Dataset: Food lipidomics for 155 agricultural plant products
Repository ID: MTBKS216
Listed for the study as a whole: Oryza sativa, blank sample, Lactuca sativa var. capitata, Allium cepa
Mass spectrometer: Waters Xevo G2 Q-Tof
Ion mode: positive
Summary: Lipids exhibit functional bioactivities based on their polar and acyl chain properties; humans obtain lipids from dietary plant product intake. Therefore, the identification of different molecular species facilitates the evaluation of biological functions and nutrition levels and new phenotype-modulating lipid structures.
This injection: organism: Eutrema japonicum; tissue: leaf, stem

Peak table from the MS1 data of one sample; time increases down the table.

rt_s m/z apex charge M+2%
535 301.216 3.7e2 - -
535 671.480 3.7e2 - -
535 599.505 3.1e2 - -
535 714.495 9.1e2 - -
535 871.576 6.5e2 - -
535 423.409 3.0e2 - -
536 943.822 2.9e2 - -
537 698.582 1.2e3 1 -
537 781.501 8.4e2 1 -
537 675.600 6.9e2 - -
537 716.511 5.1e2 - -
537 694.447 3.5e2 - -
537 784.513 3.0e2 - -
538 710.474 1.1e3 1 -
538 940.823 1.1e3 - -
538 1019.880 9.6e2 - -
538 713.564 7.5e2 1 -
538 838.784 6.8e2 1 -
538 716.525 6.1e2 1 -
538 756.550 4.4e2 - -
538 824.761 4.4e2 - -
538 941.839 4.3e2 - -
538 121.103 3.3e2 - -
538 712.516 3.3e2 - -
538 155.119 3.0e2 - -
539 688.490 1.3e3 - -
539 1021.908 8.8e2 - -
539 573.481 5.9e2 - -
539 1007.895 5.3e2 - -
539 395.363 5.3e2 - -
539 712.483 5.3e2 - -
539 299.279 4.0e2 - -
539 671.451 3.4e2 - -
540 953.824 1.0e3 - -
540 169.133 8.2e2 - -
540 392.284 6.5e2 - -
540 983.793 6.2e2 - -
540 707.652 4.9e2 - -
540 1006.890 4.5e2 - -
540 1095.945 4.4e2 - -
